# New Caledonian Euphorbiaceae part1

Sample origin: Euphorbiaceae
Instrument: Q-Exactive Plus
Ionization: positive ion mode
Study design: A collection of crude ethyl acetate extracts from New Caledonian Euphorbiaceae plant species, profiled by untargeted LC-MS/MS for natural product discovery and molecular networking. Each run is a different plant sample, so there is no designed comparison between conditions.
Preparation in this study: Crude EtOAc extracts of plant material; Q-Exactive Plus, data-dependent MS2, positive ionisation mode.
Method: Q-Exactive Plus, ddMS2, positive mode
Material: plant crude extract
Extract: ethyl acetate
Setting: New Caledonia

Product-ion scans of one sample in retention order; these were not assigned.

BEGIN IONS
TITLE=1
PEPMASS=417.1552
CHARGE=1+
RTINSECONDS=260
301.1071 24
311.0917 21
343.1179 74
351.0865 22
353.1021 26
355.0804 24
355.1180 24
367.1180 39
369.0974 100
370.1026 26
375.1443 21
384.1208 43
385.1272 27
399.1444 89
END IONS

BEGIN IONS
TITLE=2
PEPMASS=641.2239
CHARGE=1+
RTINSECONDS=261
471.1441 14
485.1591 24
503.1700 46
504.1740 12
513.1535 13
521.1814 19
531.1642 29
532.1711 10
545.1819 25
547.1592 21
549.1764 12
563.1913 100
564.1956 23
581.2017 29
END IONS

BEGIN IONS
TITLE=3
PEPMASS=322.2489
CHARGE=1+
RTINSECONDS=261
60.0563 100
63.9424 10
69.0706 8
81.0704 10
83.0859 7
85.0653 29
93.0703 89
95.0860 9
107.0858 46
109.1015 10
111.0806 19
135.1167 12
170.1288 79
322.2485 26
END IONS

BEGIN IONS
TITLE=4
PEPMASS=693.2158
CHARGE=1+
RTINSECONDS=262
68.0587 4
83.9763 3
163.0761 4
298.3302 4
395.3950 4
693.2158 100
END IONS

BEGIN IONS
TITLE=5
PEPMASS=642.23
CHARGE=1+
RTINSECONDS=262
393.0971 35
471.1441 30
472.1494 19
485.1614 39
486.1644 31
503.1706 74
504.1738 38
531.1663 31
532.1713 22
545.1824 32
546.1827 19
563.1917 100
564.1955 65
581.2029 27
END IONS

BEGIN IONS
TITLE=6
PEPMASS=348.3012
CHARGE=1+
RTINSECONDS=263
60.0563 100
69.0705 18
72.0562 9
81.0704 33
85.0653 26
93.0704 21
95.0860 8
107.0859 14
135.1169 9
194.1651 13
196.1810 17
212.1755 6
330.2907 4
348.3014 13
END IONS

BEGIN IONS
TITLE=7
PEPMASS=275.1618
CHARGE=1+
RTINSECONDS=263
81.0704 44
91.0547 40
93.0703 33
95.0859 33
105.0702 82
107.0858 36
119.0857 67
131.0859 28
133.1013 89
145.1010 34
147.1168 92
159.1169 45
173.1326 28
275.1617 100
END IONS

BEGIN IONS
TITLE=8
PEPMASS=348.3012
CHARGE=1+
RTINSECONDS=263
60.0563 100
69.0705 19
72.0562 9
81.0704 33
85.0653 27
93.0703 21
95.0859 9
107.0858 14
135.1168 9
194.1652 10
196.1809 15
197.1843 4
212.1758 6
348.3007 9
END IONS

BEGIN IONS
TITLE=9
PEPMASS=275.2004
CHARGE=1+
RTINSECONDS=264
55.0550 32
67.0548 31
79.0547 31
91.0546 34
93.0702 34
105.0702 66
107.0858 35
119.0856 65
131.0856 31
133.1012 68
147.1167 70
149.0960 33
159.1167 31
275.2006 100
END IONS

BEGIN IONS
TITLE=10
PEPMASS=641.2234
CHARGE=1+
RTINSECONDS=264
165.0544 35
377.1028 26
393.0961 29
443.1496 24
453.1230 42
471.1433 53
485.1604 71
503.1700 86
513.1531 28
531.1655 65
545.1801 42
549.1783 23
563.1913 100
564.1960 26
END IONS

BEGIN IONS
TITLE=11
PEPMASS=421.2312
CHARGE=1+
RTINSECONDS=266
64.0444 5
150.0525 3
194.1152 2
222.1100 16
223.1138 1
240.1207 2
250.1049 11
322.1624 27
323.1662 3
349.1733 26
350.1768 4
365.1693 2
393.2363 1
421.2310 100
END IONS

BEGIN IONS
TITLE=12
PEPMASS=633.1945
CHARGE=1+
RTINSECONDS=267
269.0778 2
328.0916 100
329.0952 10
573.1742 6
574.1780 2
633.1943 66
END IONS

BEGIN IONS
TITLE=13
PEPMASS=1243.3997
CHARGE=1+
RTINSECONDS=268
328.0916 24
329.0948 2
573.1733 4
633.1941 100
634.1974 20
END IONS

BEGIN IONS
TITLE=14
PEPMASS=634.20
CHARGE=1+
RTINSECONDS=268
269.0781 2
328.0916 100
329.0949 24
330.0978 3
573.1737 5
574.1779 4
634.1973 36
END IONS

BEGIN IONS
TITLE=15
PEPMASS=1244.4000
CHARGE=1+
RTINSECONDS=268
328.0917 31
329.0950 7
573.1736 4
574.1746 2
633.1945 100
634.1979 52
635.2001 7
END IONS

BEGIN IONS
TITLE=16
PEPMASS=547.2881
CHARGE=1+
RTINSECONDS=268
111.0057 4
193.0835 43
207.0991 12
281.0997 23
295.1142 10
333.1671 14
363.1774 47
364.1819 5
377.1932 67
378.1968 11
465.2088 19
503.2602 20
504.2664 4
547.2877 100
END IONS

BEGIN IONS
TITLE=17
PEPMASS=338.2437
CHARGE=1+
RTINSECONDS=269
60.0563 7
72.0563 4
81.0704 4
93.0702 10
98.0967 29
109.1013 4
123.0916 4
140.1181 100
141.1221 5
168.1131 5
170.1286 6
278.2225 34
279.2260 6
306.2168 7
END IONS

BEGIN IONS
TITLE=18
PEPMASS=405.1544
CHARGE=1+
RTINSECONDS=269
113.0599 12
168.0780 12
223.0965 12
285.1119 27
289.1068 14
303.1224 17
313.1070 26
317.1377 52
321.1330 100
322.1367 14
345.1331 80
346.1365 12
363.1436 81
364.1472 13
END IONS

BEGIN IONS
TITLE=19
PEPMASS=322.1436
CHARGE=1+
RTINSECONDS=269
60.0563 1
93.0702 1
107.0857 1
134.0599 1
170.1284 1
289.1104 1
292.0965 18
293.0999 2
304.1331 2
307.1202 6
308.1233 1
322.1436 100
END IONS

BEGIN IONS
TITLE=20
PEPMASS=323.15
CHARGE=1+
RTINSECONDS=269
60.0563 1
134.0602 4
239.0582 1
277.0681 1
289.1089 2
290.1156 1
292.0966 51
293.0998 17
294.1019 1
304.1329 5
305.1362 2
307.1202 12
308.1236 5
323.1470 100
END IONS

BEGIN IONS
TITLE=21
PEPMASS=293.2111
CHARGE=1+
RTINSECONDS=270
67.0548 42
69.0705 37
71.0861 65
81.0704 43
93.0703 52
95.0496 50
95.0859 43
99.0808 35
107.0494 52
107.0858 43
151.1117 100
161.0963 36
163.1117 55
177.1273 51
END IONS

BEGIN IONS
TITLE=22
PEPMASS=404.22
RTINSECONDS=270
142.0974 100
143.1015 5
168.0772 4
223.0964 4
285.1121 7
288.0988 3
289.1065 4
303.1216 5
313.1066 6
317.1377 14
321.1329 26
345.1329 23
357.0965 6
363.1434 23
END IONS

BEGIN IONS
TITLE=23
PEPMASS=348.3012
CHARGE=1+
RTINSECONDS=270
60.0563 100
69.0705 23
72.0562 10
81.0703 41
85.0652 6
93.0702 19
95.0859 11
107.0858 18
109.1012 6
135.1168 7
194.1654 8
196.1808 17
212.1758 17
348.3005 19
END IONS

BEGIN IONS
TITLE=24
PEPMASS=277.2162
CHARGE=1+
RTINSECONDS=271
67.0548 38
69.0704 26
79.0547 54
81.0704 65
93.0703 96
95.0859 61
107.0858 78
109.1013 31
119.0856 25
121.1013 100
133.1011 26
135.1168 72
149.1324 50
277.2162 36
END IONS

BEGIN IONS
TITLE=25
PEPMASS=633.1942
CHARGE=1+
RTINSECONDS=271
65.0302 2
269.0787 2
328.0916 100
329.0947 11
573.1731 5
574.1754 1
615.1806 3
633.1942 54
END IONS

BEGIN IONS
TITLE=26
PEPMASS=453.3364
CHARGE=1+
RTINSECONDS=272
81.0704 41
95.0859 73
107.0857 71
109.1014 65
119.0856 64
121.1013 65
133.1011 61
135.1168 39
145.1011 52
159.1167 60
175.1481 44
187.1481 56
189.1637 85
201.1637 100
END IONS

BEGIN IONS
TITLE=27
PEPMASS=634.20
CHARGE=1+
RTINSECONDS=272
191.0672 1
269.0774 3
296.0650 2
310.0811 2
328.0915 100
329.0950 25
330.0965 2
463.0995 2
573.1736 7
574.1753 4
615.1819 5
616.1872 3
634.1976 35
END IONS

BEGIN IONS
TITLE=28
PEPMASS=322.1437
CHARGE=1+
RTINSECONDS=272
60.0564 3
81.0703 2
93.0703 3
95.0858 1
107.0857 1
109.1012 1
134.0601 1
170.1287 3
292.0965 17
293.0989 2
304.1330 2
307.1205 6
308.1247 1
322.1437 100
END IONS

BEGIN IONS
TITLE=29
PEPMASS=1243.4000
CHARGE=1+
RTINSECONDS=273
328.0918 22
329.0951 2
573.1734 4
615.1847 5
616.1882 1
633.1946 100
634.1980 20
END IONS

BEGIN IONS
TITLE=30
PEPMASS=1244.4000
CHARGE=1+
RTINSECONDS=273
328.0916 27
329.0951 6
573.1731 5
574.1764 2
615.1835 6
616.1879 3
633.1943 100
634.1977 52
635.1996 7
END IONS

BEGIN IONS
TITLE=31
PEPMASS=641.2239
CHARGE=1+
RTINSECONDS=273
453.1325 25
455.1440 22
471.1449 25
485.1593 44
503.1708 42
510.1524 19
513.1547 50
515.1705 47
531.1655 32
533.1810 37
545.1811 89
546.1842 20
563.1911 100
564.1958 25
END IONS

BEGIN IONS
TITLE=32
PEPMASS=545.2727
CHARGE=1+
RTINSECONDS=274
177.0882 8
193.0834 18
205.0839 9
261.1450 11
281.0997 12
293.0993 47
329.2086 12
363.1765 16
375.1777 72
376.1831 11
429.2613 19
463.1935 54
464.1956 10
545.2707 100
END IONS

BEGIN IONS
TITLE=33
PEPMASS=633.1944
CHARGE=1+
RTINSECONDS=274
243.0267 1
269.0780 2
296.0667 1
310.0821 1
328.0915 100
329.0954 11
463.0986 3
573.1707 11
574.1754 2
615.1826 9
616.1929 2
633.1942 78
END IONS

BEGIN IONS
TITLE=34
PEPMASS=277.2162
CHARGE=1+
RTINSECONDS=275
67.0548 40
69.0704 30
79.0547 48
81.0704 60
93.0702 100
95.0858 54
107.0858 72
109.1014 29
121.1013 71
133.1011 29
135.1167 73
147.1167 25
149.1324 32
277.2159 33
END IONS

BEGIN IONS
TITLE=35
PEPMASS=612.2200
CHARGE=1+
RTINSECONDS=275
81.0703 62
119.0492 39
125.0961 48
179.0701 48
229.0852 36
363.0860 46
381.0965 36
423.1068 95
424.1107 40
515.1697 100
516.1736 72
533.1810 79
534.1838 68
575.1899 35
END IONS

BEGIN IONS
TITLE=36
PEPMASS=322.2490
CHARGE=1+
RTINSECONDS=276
60.0563 44
71.0497 43
81.0703 48
93.0702 73
107.0857 31
111.0805 13
135.1169 80
153.1273 100
168.1131 16
170.1287 51
186.1235 14
212.1757 43
292.0958 19
322.2484 75
END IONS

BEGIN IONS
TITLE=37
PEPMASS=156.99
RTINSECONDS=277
72.9378 3
74.9381 28
78.9975 7
92.9484 10
97.0079 19
102.0915 2
106.9922 41
110.0714 3
113.9638 2
115.9642 100
116.9608 2
125.0026 63
126.9555 2
133.9746 22
END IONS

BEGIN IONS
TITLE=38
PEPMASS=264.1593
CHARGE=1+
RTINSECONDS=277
57.0706 16
69.0705 2
81.0704 2
93.0337 4
95.0495 20
95.0859 2
111.0443 10
123.0441 96
124.0476 6
149.0233 20
150.0268 2
166.0497 100
167.0532 8
264.1590 13
END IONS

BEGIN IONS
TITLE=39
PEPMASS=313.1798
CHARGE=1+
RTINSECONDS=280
93.0702 48
95.0859 50
105.0700 57
107.0494 50
107.0857 65
119.0856 71
121.0649 82
121.1012 67
131.0854 50
133.1012 58
147.0803 100
159.0803 65
161.0960 53
295.1685 66
END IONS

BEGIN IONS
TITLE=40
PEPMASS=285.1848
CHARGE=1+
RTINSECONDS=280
81.0703 30
95.0858 31
105.0701 39
107.0856 45
109.1013 35
119.0855 45
121.1011 55
133.1011 51
135.1167 43
161.1322 100
183.1166 28
225.1635 30
267.1748 30
285.1853 32
END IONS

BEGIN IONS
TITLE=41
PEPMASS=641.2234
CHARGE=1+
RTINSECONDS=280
411.1071 17
471.1416 11
487.1364 12
503.1695 32
505.1504 14
521.1809 32
531.1651 23
533.1799 11
547.1575 15
549.1744 24
563.1907 66
564.1941 15
581.2015 100
582.2045 23
END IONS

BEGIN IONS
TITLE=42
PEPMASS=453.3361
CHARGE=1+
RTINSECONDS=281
81.0703 55
95.0858 75
107.0858 92
109.1013 74
119.0856 73
121.1012 100
133.1012 76
163.1478 63
175.1481 55
187.1479 81
189.1636 58
213.1639 58
229.1947 64
243.2103 59
END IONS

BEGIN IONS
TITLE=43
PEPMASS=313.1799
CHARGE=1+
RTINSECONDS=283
93.0703 53
105.0701 63
107.0493 53
107.0857 65
119.0856 68
121.0648 90
121.1010 66
131.0854 69
133.1012 64
147.0803 100
159.0801 65
161.0959 55
161.1323 57
295.1689 77
END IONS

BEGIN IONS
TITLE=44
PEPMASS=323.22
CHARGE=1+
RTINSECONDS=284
69.0704 15
81.0703 20
93.0702 15
95.0859 14
109.1014 8
121.1013 8
168.1131 13
186.1234 13
212.1756 25
221.1535 24
277.2159 42
305.2108 100
306.2145 16
323.2207 58
END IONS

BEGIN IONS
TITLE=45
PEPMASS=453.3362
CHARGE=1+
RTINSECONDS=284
81.0704 65
95.0858 91
107.0857 94
109.1012 91
119.0857 71
121.1013 100
133.1010 98
147.1168 64
159.1164 63
161.1324 57
173.1323 58
187.1476 62
189.1643 53
201.1632 54
END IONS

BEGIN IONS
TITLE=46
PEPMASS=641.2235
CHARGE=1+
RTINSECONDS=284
64.0494 29
377.1020 17
393.0966 40
439.1041 16
453.1339 26
471.1430 48
485.1596 95
486.1641 23
503.1703 72
513.1535 16
531.1645 46
545.1801 49
563.1910 100
564.1959 19
END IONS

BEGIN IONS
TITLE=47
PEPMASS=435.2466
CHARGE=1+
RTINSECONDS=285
64.0065 4
222.1099 9
236.1255 10
250.1047 7
261.1123 3
264.1206 6
289.1068 4
322.1622 13
336.1779 14
337.1820 2
363.1889 27
364.1901 3
379.1831 2
435.2463 100
END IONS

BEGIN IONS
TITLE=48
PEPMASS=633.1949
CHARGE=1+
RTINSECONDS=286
71.8783 1
77.0258 1
117.1405 1
328.0948 1
439.8961 1
477.1161 18
478.1224 2
545.1891 1
633.1946 100
END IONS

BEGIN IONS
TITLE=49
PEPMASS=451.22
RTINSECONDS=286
60.0563 17
69.0699 2
72.0562 3
81.0703 11
95.0860 3
137.1326 2
196.1808 28
332.3059 100
387.1078 2
392.3271 19
END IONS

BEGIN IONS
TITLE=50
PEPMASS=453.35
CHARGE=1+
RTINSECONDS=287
60.0563 31
69.0706 2
72.0561 4
81.0703 18
95.0856 5
137.1324 3
196.1808 39
197.1845 8
332.3057 100
333.3089 45
334.3105 4
392.3271 18
393.3301 8
END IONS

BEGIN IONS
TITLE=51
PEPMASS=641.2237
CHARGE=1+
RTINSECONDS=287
165.0545 14
407.1124 34
453.1272 17
471.1443 27
485.1598 56
486.1637 14
503.1705 82
504.1736 20
513.1545 16
531.1652 20
545.1813 41
546.1849 10
563.1913 100
564.1948 25
END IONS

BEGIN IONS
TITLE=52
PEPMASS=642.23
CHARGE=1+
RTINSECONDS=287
165.0546 18
407.1125 42
453.1284 20
471.1444 28
485.1599 62
486.1634 30
503.1707 84
504.1740 46
513.1549 18
531.1662 21
545.1808 43
546.1845 26
563.1913 100
564.1949 62
END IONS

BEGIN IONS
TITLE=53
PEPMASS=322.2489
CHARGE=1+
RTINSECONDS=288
60.0563 100
69.0705 45
81.0704 61
93.0703 54
95.0858 20
107.0858 9
111.0806 17
126.0916 11
168.1131 99
170.1288 49
186.1234 22
212.1756 27
304.2382 19
322.2486 54
END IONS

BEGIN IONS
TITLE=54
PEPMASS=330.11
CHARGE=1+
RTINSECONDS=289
81.0694 2
93.0693 2
95.0857 3
109.1004 2
268.0723 3
285.0754 16
285.1850 3
286.0789 5
299.0543 2
300.0618 2
313.0704 67
314.0764 53
315.0814 13
330.1052 100
END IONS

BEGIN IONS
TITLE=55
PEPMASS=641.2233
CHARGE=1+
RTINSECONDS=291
379.0793 12
393.0970 47
453.1276 9
471.1437 26
485.1591 46
503.1701 92
504.1741 17
513.1537 14
531.1647 10
545.1809 33
546.1841 9
549.1773 9
563.1913 100
564.1947 24
END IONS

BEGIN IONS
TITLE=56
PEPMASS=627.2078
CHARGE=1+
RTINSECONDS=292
177.0545 21
179.0704 14
271.0232 12
363.0860 19
381.0968 18
423.1074 100
424.1109 17
471.1439 13
489.1572 16
503.1711 18
513.1556 20
531.1651 45
549.1767 17
591.1840 11
END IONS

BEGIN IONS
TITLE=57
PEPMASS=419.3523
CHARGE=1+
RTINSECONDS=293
81.0704 30
85.0652 30
95.0859 65
107.0858 34
109.1014 59
111.0806 100
119.0857 24
121.1013 42
123.1169 33
133.1012 51
135.1168 39
147.1167 29
161.1324 21
165.1274 24
END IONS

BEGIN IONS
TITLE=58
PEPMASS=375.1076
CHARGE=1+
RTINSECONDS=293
64.0875 7
107.0857 7
197.0803 8
311.0912 38
314.0784 8
315.0854 7
327.0494 14
329.1015 17
339.0860 86
340.0887 15
342.0731 100
343.0781 24
357.0965 88
358.1007 15
END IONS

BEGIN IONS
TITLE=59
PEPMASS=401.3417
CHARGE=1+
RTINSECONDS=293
71.0497 34
81.0704 50
85.0653 40
93.0703 31
95.0859 89
107.0858 51
109.1014 87
111.0806 100
119.0856 32
121.1013 59
123.1169 44
133.1012 53
135.1167 46
147.1168 33
END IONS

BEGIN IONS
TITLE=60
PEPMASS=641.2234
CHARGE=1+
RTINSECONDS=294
393.0957 18
453.1341 17
455.1395 18
471.1454 27
485.1613 32
503.1701 46
510.1523 24
513.1528 21
515.1703 19
531.1655 31
533.1804 34
545.1823 27
563.1913 100
564.1941 26
END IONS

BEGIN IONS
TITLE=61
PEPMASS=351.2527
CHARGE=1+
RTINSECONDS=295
81.0703 50
93.0702 69
95.0857 41
105.0700 46
107.0857 54
119.0856 57
121.1013 51
133.1010 79
135.1167 59
145.1010 35
147.1166 87
149.1322 39
161.1322 53
259.2051 100
END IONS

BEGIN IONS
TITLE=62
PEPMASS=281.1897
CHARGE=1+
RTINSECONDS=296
93.0702 14
95.0859 16
105.0700 14
119.0855 16
157.1011 15
159.1167 14
183.1165 14
197.1322 22
211.1479 17
225.1272 18
239.1431 14
253.1946 33
263.1790 17
281.1896 100
END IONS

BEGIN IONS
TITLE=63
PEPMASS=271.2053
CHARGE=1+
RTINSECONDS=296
67.0547 14
81.0703 15
95.0858 22
105.0701 13
107.0856 17
119.0855 13
121.1012 14
145.1011 15
147.1167 13
159.1166 16
161.0960 15
175.1114 13
253.1947 35
271.2052 100
END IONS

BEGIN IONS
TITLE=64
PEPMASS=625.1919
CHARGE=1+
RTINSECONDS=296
123.0442 23
141.0544 28
151.0390 23
169.0495 72
183.0651 50
193.0497 40
377.0655 100
441.1240 61
469.1281 86
487.1386 65
519.1644 25
529.1491 45
547.1605 43
565.1719 31
END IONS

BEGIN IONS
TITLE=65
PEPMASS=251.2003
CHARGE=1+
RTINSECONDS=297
67.0548 94
69.0704 13
79.0546 10
81.0703 100
91.0580 13
93.0702 19
95.0858 66
107.0857 15
109.1013 43
121.1012 22
123.1168 25
135.1166 22
149.1320 9
191.1789 9
END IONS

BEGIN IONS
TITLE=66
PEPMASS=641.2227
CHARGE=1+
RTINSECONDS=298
379.0798 8
393.0963 36
453.1334 9
471.1421 13
485.1595 58
486.1633 11
503.1697 74
504.1738 14
513.1534 8
531.1657 10
535.1973 5
545.1805 25
563.1906 100
564.1949 22
END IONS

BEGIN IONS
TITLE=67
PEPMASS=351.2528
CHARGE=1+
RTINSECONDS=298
67.0548 39
81.0703 52
93.0702 77
95.0858 50
105.0701 56
107.0857 60
119.0856 69
121.1013 58
133.1011 86
135.1167 67
145.1011 39
147.1167 94
161.1323 66
259.2054 100
END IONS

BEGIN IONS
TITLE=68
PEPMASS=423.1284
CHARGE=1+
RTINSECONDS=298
145.0469 10
151.0752 8
155.0699 10
194.0570 11
195.0650 15
197.0443 100
219.0648 7
305.1016 13
312.0987 15
315.0858 13
329.1016 19
330.1091 75
331.1137 12
348.1199 33
END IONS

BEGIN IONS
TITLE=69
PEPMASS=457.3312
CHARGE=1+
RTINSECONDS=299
69.0341 35
95.0858 35
107.0857 43
109.1013 38
119.0855 42
121.1012 54
133.1010 46
147.1165 28
161.1323 33
175.1479 35
187.1479 100
189.1636 83
201.1636 46
203.1790 27
END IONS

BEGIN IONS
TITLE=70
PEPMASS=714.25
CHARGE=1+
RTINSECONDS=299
501.1580 20
503.1269 22
517.1461 34
533.1796 23
535.1591 100
536.1630 50
551.1899 27
561.1752 33
562.1793 21
563.1521 21
579.1857 42
580.1896 25
593.2019 23
611.2110 23
END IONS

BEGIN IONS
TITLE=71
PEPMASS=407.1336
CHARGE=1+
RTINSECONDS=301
245.0807 4
273.0755 7
277.1067 17
287.0908 12
297.0757 4
315.0858 21
316.0899 5
321.0747 6
329.1014 15
339.0860 49
340.0896 9
347.1134 5
357.0966 100
358.0999 14
END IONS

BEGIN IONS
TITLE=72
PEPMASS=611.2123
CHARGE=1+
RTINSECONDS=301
179.0704 20
381.0963 38
423.1077 21
437.1229 25
441.1179 18
455.1454 19
473.1598 56
474.1631 15
477.1179 31
491.1703 25
515.1698 45
533.1802 100
534.1860 27
551.1900 19
END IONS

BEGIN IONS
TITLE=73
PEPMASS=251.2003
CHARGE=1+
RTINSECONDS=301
67.0548 95
69.0705 10
79.0547 12
81.0703 100
93.0702 25
95.0858 66
107.0857 21
109.1013 30
121.1012 38
123.1168 16
135.1167 34
137.1321 10
149.0959 11
163.1113 13
END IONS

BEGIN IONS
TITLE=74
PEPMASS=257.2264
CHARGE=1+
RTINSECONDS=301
81.0704 18
95.0859 27
107.0858 21
109.1014 22
119.0856 21
121.1013 24
133.1012 17
145.1011 21
149.1325 17
159.1168 31
173.1324 44
187.1481 24
201.1637 35
257.2263 100
END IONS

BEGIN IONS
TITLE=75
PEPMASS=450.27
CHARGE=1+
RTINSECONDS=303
141.0523 3
164.0682 7
208.1308 4
236.1255 36
237.1292 9
254.1367 2
264.1206 24
265.1244 7
336.1777 48
337.1810 18
377.2047 38
378.2081 19
421.2673 3
450.2652 100
END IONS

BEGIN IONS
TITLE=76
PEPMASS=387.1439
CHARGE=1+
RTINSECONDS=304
301.1066 5
312.0990 6
313.1050 2
315.0859 11
316.0904 2
329.1003 1
330.1096 53
331.1128 8
345.1331 100
346.1365 17
355.1167 6
357.0969 5
369.1321 2
387.1430 4
END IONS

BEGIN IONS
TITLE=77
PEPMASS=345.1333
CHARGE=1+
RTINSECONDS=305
81.0704 3
284.1040 5
287.0909 5
297.0756 3
301.1068 21
302.1109 4
312.0992 21
313.1054 7
315.0863 40
316.0899 5
329.1022 3
330.1098 100
331.1132 15
345.1332 82
END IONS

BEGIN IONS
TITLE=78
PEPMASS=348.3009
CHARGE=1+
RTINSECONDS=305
60.0563 26
69.0705 55
72.0562 59
79.0547 10
81.0703 84
93.0702 23
95.0859 26
107.0857 14
125.0949 22
135.1169 17
152.1434 11
194.1650 100
212.1756 38
348.3006 15
END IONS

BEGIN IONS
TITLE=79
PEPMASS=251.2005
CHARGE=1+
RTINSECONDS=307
67.0549 93
79.0548 15
81.0704 100
93.0703 24
95.0859 66
107.0858 24
109.1014 30
121.1014 36
123.1170 18
131.0856 11
135.1168 27
145.1012 11
149.1324 12
163.1116 14
END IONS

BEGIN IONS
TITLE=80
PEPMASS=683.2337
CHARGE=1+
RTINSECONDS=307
459.1425 20
487.1363 39
503.1690 18
505.1483 22
513.1539 20
531.1646 45
545.1806 27
547.1589 100
548.1628 25
549.1755 36
563.1909 69
573.1758 22
581.2018 25
591.1856 22
END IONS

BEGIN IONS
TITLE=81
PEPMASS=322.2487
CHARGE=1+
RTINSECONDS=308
60.0563 18
69.0704 54
72.0562 66
81.0704 100
93.0702 82
95.0858 23
108.0810 19
111.0807 20
126.0914 24
168.1130 23
186.1236 83
194.1651 25
212.1757 67
322.2487 68
END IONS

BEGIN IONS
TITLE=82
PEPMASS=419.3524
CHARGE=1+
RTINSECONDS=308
81.0703 34
85.0652 39
95.0859 81
107.0858 42
109.1014 68
111.0806 100
119.0856 31
121.1013 45
123.1169 39
133.1012 58
135.1169 51
147.1167 30
149.1326 28
161.1323 25
END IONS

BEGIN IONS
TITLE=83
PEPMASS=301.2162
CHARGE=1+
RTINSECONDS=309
81.0703 21
145.1011 34
147.1168 92
159.1167 21
183.1166 19
185.1324 22
187.1116 23
187.1477 21
201.1275 21
203.1431 27
225.1637 19
243.1742 100
283.2058 35
301.2159 38
END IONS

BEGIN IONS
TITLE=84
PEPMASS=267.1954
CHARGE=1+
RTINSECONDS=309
55.0549 6
69.0706 6
71.0861 100
81.0703 8
83.0859 6
91.0580 5
95.0857 6
99.0808 41
107.0492 8
133.1011 8
135.0805 5
149.0960 11
151.1115 18
208.0916 5
END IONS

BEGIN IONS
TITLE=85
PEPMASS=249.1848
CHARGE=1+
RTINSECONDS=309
71.0861 100
72.0893 5
81.0339 5
81.0702 7
91.0545 6
93.0702 5
99.0807 65
119.0855 5
133.1011 9
149.0959 10
151.1116 31
161.0958 5
167.1062 7
249.1844 10
END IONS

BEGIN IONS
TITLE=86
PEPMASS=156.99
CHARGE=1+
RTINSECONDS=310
72.9376 1
74.9380 29
78.9974 4
92.9484 10
97.0079 12
106.9921 26
110.0714 2
113.9640 1
115.9642 100
116.9608 2
116.9718 2
125.0025 39
133.9745 23
142.0778 2
END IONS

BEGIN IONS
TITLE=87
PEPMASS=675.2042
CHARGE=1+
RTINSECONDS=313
74.0605 2
251.0676 3
269.0800 2
328.0915 100
329.0945 12
370.1021 96
371.1047 12
540.1428 1
555.1625 4
556.1692 1
615.1848 8
616.1857 1
633.2031 2
675.2045 63
END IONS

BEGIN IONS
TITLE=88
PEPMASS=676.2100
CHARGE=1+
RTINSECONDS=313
74.0607 2
251.0680 4
269.0787 1
328.0915 100
329.0951 25
330.0974 1
370.1021 97
371.1051 29
371.1788 1
372.1077 2
555.1593 2
615.1810 7
616.1863 3
676.2087 38
END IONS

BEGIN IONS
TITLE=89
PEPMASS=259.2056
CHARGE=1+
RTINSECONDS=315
105.0702 20
117.0701 38
129.0699 16
131.0855 33
133.1012 43
143.0856 16
145.1012 16
157.1012 14
159.1168 100
171.1167 28
173.1325 73
185.1325 40
199.1482 20
259.2055 11
END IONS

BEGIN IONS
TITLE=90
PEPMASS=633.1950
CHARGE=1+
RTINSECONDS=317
463.1008 12
464.1048 2
633.1948 100
END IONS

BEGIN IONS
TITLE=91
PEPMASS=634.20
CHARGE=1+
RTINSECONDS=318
463.0999 20
464.1024 8
465.1041 1
634.1975 100
END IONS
